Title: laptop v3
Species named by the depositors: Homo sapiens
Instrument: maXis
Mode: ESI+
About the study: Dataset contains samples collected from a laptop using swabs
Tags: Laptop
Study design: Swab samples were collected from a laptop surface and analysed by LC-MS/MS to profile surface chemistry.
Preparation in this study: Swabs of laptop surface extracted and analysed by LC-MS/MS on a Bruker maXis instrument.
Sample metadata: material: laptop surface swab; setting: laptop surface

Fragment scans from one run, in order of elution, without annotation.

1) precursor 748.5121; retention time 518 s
strong (>30%): 669.4639 745.5190 746.5174 748.5108
medium (5-30%): 226.9516 333.1629 335.2241 685.4332 709.3710 725.2256 744.5152 745.4597 745.9636 746.8452

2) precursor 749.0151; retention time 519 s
strong (>30%): 226.9557 669.4664 745.5209 746.5226 749.0169
medium (5-30%): 450.2451 461.2403 539.3869 591.3628 631.4823 669.9592 679.4615 685.4414 711.3845

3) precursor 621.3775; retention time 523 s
strong (>30%): 313.1832 553.3896 554.4016 619.4558
medium (5-30%): 209.0778 211.0938 314.1889 361.2358 363.2191 363.2429 590.8941 600.5042 617.4717 618.4418

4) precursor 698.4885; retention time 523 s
strong (>30%): 698.4860
medium (5-30%): 226.9529 362.9313 669.4626 669.9750 696.5374 696.9713
weak (<5%): 317.1715 430.9154 498.9233 663.1019 695.5110 695.9518 696.4750

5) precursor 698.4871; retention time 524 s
strong (>30%): 698.4867
medium (5-30%): 226.9516 417.2228
weak (<5%): 239.1270 362.9226 416.2113 430.9156 669.9719 695.5092 695.5218 696.4774 696.5179 696.7742 696.9642

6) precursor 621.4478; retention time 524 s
strong (>30%): 619.4538 621.4481
medium (5-30%): 211.0988 313.1841 363.2162 395.3667 433.3495 434.3431 553.3855 617.9438 618.4413
weak (<5%): 167.0706 335.1840 580.4381

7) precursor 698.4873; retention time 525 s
strong (>30%): 698.4880
weak (<5%): 158.9662 226.9517 239.1239 311.2889 415.2091 417.2214 430.9160 445.2582 672.7784 694.1245 695.5322 696.5166 696.9661

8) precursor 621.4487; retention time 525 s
strong (>30%): 621.4492
medium (5-30%): 211.0956 433.3456 434.3485 618.4463 619.4564
weak (<5%): 129.9909 163.1092 164.9282 178.1326 221.1884 512.0999 574.9213 607.9201

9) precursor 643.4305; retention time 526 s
strong (>30%): 233.0750 643.4313
medium (5-30%): 234.0750 307.1614 345.2051 361.1989 361.2326 363.2178 389.2291 391.2415 574.4874 575.4184 640.4587 641.4804

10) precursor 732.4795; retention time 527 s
strong (>30%): 698.4873 698.9880 699.4901
medium (5-30%): 265.9625 445.2507 454.2920 475.3038 697.4762 697.9747 699.9850 700.3212 728.5218 729.5239 730.5236

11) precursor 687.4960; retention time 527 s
strong (>30%): 173.1552 683.4713 683.9619 684.4642 684.9597 685.4315 685.4937
medium (5-30%): 185.1365 214.1570 401.2278 402.2293 405.2339 619.4828 685.6058

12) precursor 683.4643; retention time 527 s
strong (>30%): 401.2338 683.4661
medium (5-30%): 173.1561 207.1337 214.1547 267.1146 272.2002 399.2165 402.2270 429.2598 679.4807 680.4830 681.4713 681.9569

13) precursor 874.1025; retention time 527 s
strong (>30%): 871.6100 874.0990
medium (5-30%): 226.9532 351.2160 362.9295 430.9160 469.9268 498.8970 641.3502 837.0762 841.0451 869.6142 870.6098 871.7079

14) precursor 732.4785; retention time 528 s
strong (>30%): 698.4846 698.9854 699.4846
medium (5-30%): 226.9498 697.9779 699.9962 700.4928 729.5139
weak (<5%): 419.2416 472.2885 730.5280 730.8212

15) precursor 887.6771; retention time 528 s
strong (>30%): 887.6789
medium (5-30%): 226.9532 362.9295 748.5131 884.6256 885.6282
weak (<5%): 401.9369 561.3729 631.4214 844.0070 883.5996 883.6175 884.6685 884.8541

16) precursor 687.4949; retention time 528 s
strong (>30%): 173.1532 401.2314 683.4630 683.9609 684.4636 685.4387 685.5002
medium (5-30%): 115.1141 185.1339 214.1575 243.1738 301.2092 369.2610 402.2295

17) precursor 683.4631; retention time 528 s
strong (>30%): 683.4633
medium (5-30%): 173.1552 214.1512 231.1960 311.2196 401.2268 487.3330 561.4003 679.4952 680.4308 680.5222 681.4681
weak (<5%): 429.2778 477.4814

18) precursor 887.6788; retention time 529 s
strong (>30%): 887.6769
weak (<5%): 142.9405 158.9663 265.9630 270.9841 293.2009 304.9655 592.3978 604.3448 629.4078 631.4113 884.6796 885.0912 885.6197

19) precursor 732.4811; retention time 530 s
strong (>30%): 698.4854 698.9863 699.4881
medium (5-30%): 699.9887 700.4870 729.5244
weak (<5%): 226.9524 730.5377

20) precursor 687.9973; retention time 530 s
strong (>30%): 173.1555 185.1308 214.1546 683.9496 684.4657 684.9723 685.4390 685.5005 686.4683
medium (5-30%): 115.1119 231.1964 243.1791 401.2290 686.1368

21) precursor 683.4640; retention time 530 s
strong (>30%): 683.4630
medium (5-30%): 115.1125 173.1540 185.1360 231.1963 233.1763 243.1759 289.2438 401.2282 402.2289 429.2755 660.4672 679.5327 681.4628

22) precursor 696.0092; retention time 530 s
strong (>30%): 185.1336 661.4423 693.5201 696.0165

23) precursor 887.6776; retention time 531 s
strong (>30%): 887.6786
medium (5-30%): 885.6102
weak (<5%): 169.0311 226.9475 503.3746 602.3513 629.4747 631.4101 632.4318 820.8666 859.5659 883.6026 884.5813 884.6629

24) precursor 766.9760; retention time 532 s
strong (>30%): 226.9518 698.4840 698.9885 763.5193 764.0193
medium (5-30%): 158.9632 362.9251 430.9098 699.4833 699.9876 764.5280 764.5826 765.0161 765.1519

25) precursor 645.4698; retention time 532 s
strong (>30%): 333.1654 645.4663
medium (5-30%): 164.9237 233.0739 331.1454 335.1806 361.2176 389.2418 391.2512 574.4700 585.4385 643.4094 643.4591 643.5098

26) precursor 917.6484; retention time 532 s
strong (>30%): 321.9271 917.6512
medium (5-30%): 142.9357 158.9633 226.9475 232.9088 248.9157 453.9538 565.9578 677.9732 679.0188 789.9863 914.6136 915.6310

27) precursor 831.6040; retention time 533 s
strong (>30%): 828.5538 829.5839 831.5989
medium (5-30%): 191.1878 226.9507 265.9664 352.8911 353.9099 431.3200 686.5325 820.5243 827.5898 829.0782 829.6934

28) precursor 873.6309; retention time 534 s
strong (>30%): 873.6183
medium (5-30%): 158.9643 226.9516 265.9615 301.0984 351.2042 590.4384 770.4765 794.4847 869.6326 870.6194 871.5571 871.6219 871.7053

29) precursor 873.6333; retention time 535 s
strong (>30%): 158.9644 226.9522 265.9659 430.9195 587.3469 588.3457 869.6057 870.5589 870.6319 871.6240
medium (5-30%): 603.4355 750.9786 837.5757 840.5481

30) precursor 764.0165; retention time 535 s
strong (>30%): 698.4823 698.9891 760.5430 761.5446 764.0146
medium (5-30%): 131.0083 220.8183 226.9534 699.4945 727.5023 728.0230 729.5125 761.1656 761.2314

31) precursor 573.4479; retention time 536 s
strong (>30%): 261.1458 573.4466
medium (5-30%): 145.1052 149.1308 158.9719 159.1133 254.0926 262.1495 301.1541 396.3751 411.3576 536.4305 570.7130 571.4290

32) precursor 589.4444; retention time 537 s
strong (>30%): 305.1733 306.1762 587.4450 589.4436
medium (5-30%): 231.0919 261.1625 303.1889 305.3027 320.0174 333.2024 343.2048 361.0255 565.7025 587.5560

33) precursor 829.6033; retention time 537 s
strong (>30%): 829.5966
medium (5-30%): 226.9523 517.2919 547.3495 571.3763 572.3389 573.3480 755.4985 764.5300 811.5665 826.0599 826.5931 827.5390 827.6071

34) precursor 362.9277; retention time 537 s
strong (>30%): 158.9665 159.9690 163.1344 185.9803 226.9533 361.2353 361.2585
medium (5-30%): 156.9534 170.0980 203.1831 258.1535 277.1206 300.1956 360.3683

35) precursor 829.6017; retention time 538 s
strong (>30%): 829.6004
medium (5-30%): 226.9493 244.1372 449.2331 545.3440 571.4214 572.3738 629.4180 723.4598 771.0689 793.5295 826.0479 827.5612 827.6404

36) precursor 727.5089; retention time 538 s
strong (>30%): 698.4835 727.5068
medium (5-30%): 262.2529 417.2468 593.4528 645.4475 661.4465 685.4337 686.4427 698.8907 698.9911 708.5713 725.1639 725.5046

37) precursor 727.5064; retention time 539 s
strong (>30%): 727.5071
medium (5-30%): 262.2521 685.4288 686.4456 698.4883 723.5618 724.8282 725.1708 725.5056 725.8420
weak (<5%): 226.9524 265.9564 594.4548 698.9847

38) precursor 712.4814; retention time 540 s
strong (>30%): 712.4827
medium (5-30%): 226.9515 304.9778 401.9383 403.2502 429.2626 641.4862 644.4852 645.4818 686.4833 689.4699 692.4512 708.5304 709.5439

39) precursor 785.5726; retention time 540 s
strong (>30%): 785.5718
medium (5-30%): 158.9603 226.9538 346.2058 379.9195 499.2563 501.2868 503.2965 530.3373 716.4961 749.5306 783.0591 783.1967 783.5516

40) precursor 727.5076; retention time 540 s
strong (>30%): 727.5065
medium (5-30%): 725.5026
weak (<5%): 226.9525 262.2538 265.9693 685.4326 686.4401 690.4747 691.4722 698.4858 723.5975 724.8372 725.1635 725.8085

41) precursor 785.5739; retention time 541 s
strong (>30%): 785.5692
medium (5-30%): 158.9657 216.9231 226.9503 345.2042 483.2783 500.2670 501.2800 502.2938 503.2956 513.3300 529.3397 783.4604 783.5493

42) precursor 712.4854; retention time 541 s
strong (>30%): 712.4786
medium (5-30%): 173.1542 535.8450 645.5137 677.2319 686.1416 686.4694 690.1062 692.4836 692.7834 709.4952 709.7957 709.9951 710.4953

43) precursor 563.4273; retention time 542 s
strong (>30%): 563.4254
medium (5-30%): 98.9320 158.9688 226.9523 249.1431 251.1245 261.1429 281.2938 289.1626 310.3089 499.3712 503.4278 560.5178 561.5013

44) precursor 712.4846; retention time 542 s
strong (>30%): 712.4843
medium (5-30%): 185.1339 226.9548 304.9676 321.1137 429.2646 645.4773 693.1186 708.4694 708.8101 709.4946 709.5683 710.4894 710.9474

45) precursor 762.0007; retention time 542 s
strong (>30%): 727.5077 728.0075 728.5109 729.0051
medium (5-30%): 226.9529 487.2779 726.5005 727.0083 728.6617 729.4925 758.5176 758.9984 759.5281 760.1540

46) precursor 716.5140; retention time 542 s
strong (>30%): 712.4851 712.9856 713.4911 713.5498
medium (5-30%): 158.9668 173.1541 185.1340 214.1535 351.2119 683.9556 691.7957 692.1346 692.7881 714.5010

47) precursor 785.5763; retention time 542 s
strong (>30%): 785.5714
medium (5-30%): 147.0808 226.9561 387.2047 501.2820 531.3428 727.9982 748.5119 749.5188 781.5342 782.5023 783.5251 783.5740 783.5929

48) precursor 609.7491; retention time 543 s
strong (>30%): 607.4590 609.7454
medium (5-30%): 147.8608 200.9562 270.9643 301.1469 329.2142 492.6702 546.4106 583.3905 584.7025 585.0776 606.4617 607.9381

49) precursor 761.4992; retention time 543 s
strong (>30%): 727.5054 728.0070 728.5102
medium (5-30%): 726.4973 729.0114 729.5142 757.5350 758.5254 758.5770 759.5396 759.5519
weak (<5%): 158.9653 729.1107 757.5806

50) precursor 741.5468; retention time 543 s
strong (>30%): 741.5457
medium (5-30%): 129.9900 193.1479 226.9521 265.9664 401.9343 430.9145 469.9271 484.9676 485.2975 486.2975 676.4667 738.4990 739.5200

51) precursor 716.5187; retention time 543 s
strong (>30%): 173.1513 185.1302 712.4835 712.9839 713.4850 714.4832 716.5116
medium (5-30%): 115.1146 174.1557 214.1563 231.2043 243.1716 272.1943 692.1140

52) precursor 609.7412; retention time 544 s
strong (>30%): 239.1304 607.4584 609.7472
medium (5-30%): 107.9671 135.0025 265.9645 295.7295 352.1892 356.9222 439.2614 532.6417 573.3906 590.3763 607.7164

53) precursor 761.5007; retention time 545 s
strong (>30%): 727.5085 728.0078 728.5135
medium (5-30%): 729.0172 757.5094 757.5683 759.5432 759.5565
weak (<5%): 251.1248 728.2278 729.5175 758.3929 758.5225 758.5761

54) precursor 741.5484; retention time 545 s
strong (>30%): 226.9479 485.2886 486.2927 741.5429
medium (5-30%): 158.9625 197.1148 209.1248 265.9603 461.2531 487.2971 541.3549 601.4497 709.4710 739.5654

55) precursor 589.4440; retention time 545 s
strong (>30%): 589.4395
medium (5-30%): 135.0012 151.0628 233.0429 249.1685 252.8800 279.1470 291.1683 319.1501 331.2216 339.2376 489.4099 522.4156 587.4297

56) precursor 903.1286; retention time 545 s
strong (>30%): 226.9514 362.9299 903.1289
medium (5-30%): 158.9645 165.0526 265.9633 363.9279 430.9143 472.8999 560.5435 865.5853 899.6325 900.6381 900.7155

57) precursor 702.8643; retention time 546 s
strong (>30%): 226.9530 700.4959
medium (5-30%): 158.9630 362.9263 391.2646 417.2246 430.9144 443.2802 498.9059 566.8807 669.9607 699.5115 700.5429 701.1340

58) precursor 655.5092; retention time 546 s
strong (>30%): 655.5124
medium (5-30%): 129.9885 138.9485 225.1150 226.9529 339.1974 344.1783 345.2092 401.2306 419.3128 449.1952 609.4061 637.1572 653.4932

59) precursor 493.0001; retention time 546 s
strong (>30%): 489.3661 493.0014
medium (5-30%): 184.8809 184.9837 222.9811 262.1920 268.8216 271.0040 286.8143 357.9113 363.3077 403.3222 469.7313 491.2860

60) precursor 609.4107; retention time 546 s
strong (>30%): 226.9518 607.4614 609.4102
medium (5-30%): 158.9626 200.9545 329.2047 362.9288 467.3036 550.3279 551.4669 572.3773 585.7137 606.4630 607.9066

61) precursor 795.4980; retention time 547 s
strong (>30%): 727.5026 728.0079 728.5110 792.5354 793.0387 793.5428
medium (5-30%): 226.9437 252.8928 347.2101 362.9451 729.0136 729.5164 730.0162 781.9969

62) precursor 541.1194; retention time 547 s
strong (>30%): 541.1225
medium (5-30%): 129.9896 131.9868 157.1030 158.9679 265.9698 282.2757 283.2837 366.1333 407.1412 428.4552 471.2842 471.3792 537.9057

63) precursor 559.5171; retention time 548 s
strong (>30%): 559.5170
medium (5-30%): 113.0151 158.9638 216.9206 233.1197 249.1529 263.1578 277.1836 383.0323 394.2126 445.3008 497.3477 556.0379 557.3826

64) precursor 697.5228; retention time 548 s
strong (>30%): 226.9520 697.5224
medium (5-30%): 158.9643 337.0911 362.9245 417.2293 430.9216 610.4129 611.4550 631.4976 672.7692 695.4880 695.5386 696.0128

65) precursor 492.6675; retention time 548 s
strong (>30%): 492.6649
medium (5-30%): 103.0145 173.1436 222.9782 253.1648 257.1609 267.1613 279.1671 321.1535 340.1614 369.0538 393.1749 483.7033 490.2816

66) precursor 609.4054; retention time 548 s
strong (>30%): 609.4122
medium (5-30%): 87.0023 121.1016 129.9863 200.9517 202.9961 208.1138 220.1572 226.9510 226.9900 473.0775 573.3769 607.4513 607.4908

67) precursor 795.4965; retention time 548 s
strong (>30%): 226.9536 727.5102 728.0087 728.5087 792.5345 793.0368 793.5418 793.6049
medium (5-30%): 158.9604 265.9686 729.0099 729.5249 734.4774 766.8505

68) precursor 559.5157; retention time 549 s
strong (>30%): 559.5150
medium (5-30%): 158.9654 191.0286 217.0845 226.9481 233.7508 263.1750 338.1653 379.3361 434.3326 447.2851 516.4332 536.3201 557.8879

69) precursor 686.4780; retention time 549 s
strong (>30%): 686.4781
medium (5-30%): 226.9541 362.9287 377.2255 377.2629 401.2284 401.9495 431.2667 441.3649 599.4537 600.4554 619.4697 660.7380 683.4785

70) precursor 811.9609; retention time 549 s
strong (>30%): 226.9551 265.9635 401.9326 537.9132 727.5083 728.0028 728.5092 729.0040 809.5341 809.5978
medium (5-30%): 355.2826 430.9199 743.5313 808.5422

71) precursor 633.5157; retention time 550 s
strong (>30%): 158.9640 226.9528 347.2202 631.4879
medium (5-30%): 189.1669 227.9566 265.9576 317.1693 362.9243 430.9185 609.7378 630.4301 630.9653 631.9535

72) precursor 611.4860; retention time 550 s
strong (>30%): 609.4141 609.7500 611.4854
medium (5-30%): 125.0995 151.1118 327.2008 329.2111 368.8819 544.3356 570.8225 576.3185 608.7287 609.0624 609.3636

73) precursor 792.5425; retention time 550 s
strong (>30%): 226.9564 727.5128 728.0143 789.5372 790.6157 792.5347
medium (5-30%): 249.1560 304.9730 685.4917 727.2784 728.5104 761.5436 790.5452 791.0032

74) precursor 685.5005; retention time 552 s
strong (>30%): 401.2307 402.2342 685.5005
medium (5-30%): 213.1180 226.9516 399.2047 403.2397 408.4905 431.2876 604.8881 648.4609 682.5283 683.4858
weak (<5%): 132.9917

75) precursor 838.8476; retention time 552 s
strong (>30%): 226.9523 294.9370 362.9249 430.9118 498.9022 566.8854 733.5057 835.5443 836.5850
medium (5-30%): 192.1296 197.9813 793.5897 806.5549 834.5524

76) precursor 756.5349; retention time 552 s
strong (>30%): 727.5089 728.0076 756.5259
medium (5-30%): 226.9501 265.9687 430.9221 469.9365 473.2960 501.2861 685.5043 711.3682 728.5104 753.5513 754.5139

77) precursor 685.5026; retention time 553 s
strong (>30%): 401.2304 402.2344 685.4991
medium (5-30%): 129.9916 226.9486 319.1569 357.2396 377.2359 387.2585 399.2138 403.2374 683.4796 683.5475 683.9456

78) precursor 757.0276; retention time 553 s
strong (>30%): 727.5033 728.0050 757.0276
medium (5-30%): 203.0497 265.9641 349.1913 362.9290 632.9319 685.4858 687.5115 728.5088 753.5696 754.9937 755.5212

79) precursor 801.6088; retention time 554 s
strong (>30%): 216.1945 226.9511 265.9578 320.1940 362.9161 415.2784 501.3046 543.3148 545.3422 721.4788 727.5015 771.0319 797.5728 799.5695

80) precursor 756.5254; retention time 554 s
strong (>30%): 727.5035 756.5242
medium (5-30%): 226.9494 362.9326 683.9453 687.5123 711.3815 712.3693 713.3990 728.0089 735.4771 736.1478 752.5599 755.0106

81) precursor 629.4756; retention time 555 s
strong (>30%): 317.1721 318.1733 347.2155 627.4633 629.4683
medium (5-30%): 226.9481 345.2078 362.9295 438.2947 559.4345 560.4356 574.4526 604.4276 604.7357

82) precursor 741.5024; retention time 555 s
strong (>30%): 739.5124 741.5076
medium (5-30%): 129.9867 158.9657 197.9758 226.9548 265.9617 362.9268 459.2882 485.2853 486.2914 534.2949 678.4229 737.5253

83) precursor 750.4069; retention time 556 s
strong (>30%): 693.3441 709.3740 710.3824 711.3760
medium (5-30%): 147.1133 158.9612 226.9537 331.1439 431.1218 695.3539 712.3822 725.1660 747.5474 748.5499

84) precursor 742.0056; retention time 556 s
strong (>30%): 226.9513 265.9628 739.5226 742.0060
medium (5-30%): 129.9883 266.9692 294.9490 401.9310 469.9175 485.2812 486.2903 676.4715 710.4716 740.0090

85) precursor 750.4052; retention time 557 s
strong (>30%): 226.9582 709.3782 710.3798 711.3782
medium (5-30%): 158.9649 271.0755 299.0225 331.1479 693.3492 695.3448 712.3788 712.4336 747.5405 748.5349

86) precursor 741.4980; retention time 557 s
strong (>30%): 741.5078
medium (5-30%): 158.9615 226.9504 265.9605 294.9432 304.9688 401.9395 469.9226 631.4563 734.0878 739.4568 739.5191 739.5418 739.6985

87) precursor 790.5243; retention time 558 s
strong (>30%): 756.0296 756.5289 757.0277 757.5315 787.5724
medium (5-30%): 158.9626 226.9505 362.9237 515.8922 749.4967 754.5411 755.5015 758.0232 786.8409

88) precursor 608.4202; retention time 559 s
strong (>30%): 608.4196
medium (5-30%): 87.9376 90.9809 129.9915 159.1081 196.9750 226.9550 265.9633 268.9778 303.7928 347.2281 430.0242 579.3916 604.8873

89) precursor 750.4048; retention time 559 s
strong (>30%): 709.3795 710.3834 711.3788
medium (5-30%): 131.0926 331.1508 471.1466 631.4451 693.3517 695.3445 696.3589 712.3854 713.3734 747.5332 748.5157

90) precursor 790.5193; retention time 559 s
strong (>30%): 756.5286 757.0290 757.5324 758.0338
medium (5-30%): 226.9507 265.9602 362.9142 430.9193 755.5234 756.0041 767.5323 787.5747 788.5647 790.5285

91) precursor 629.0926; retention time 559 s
strong (>30%): 317.1717 629.0922
medium (5-30%): 205.1662 226.9505 318.1795 347.2204 375.2510 558.4830 563.4357 615.9469 626.4202 626.5055 627.4790 627.5166
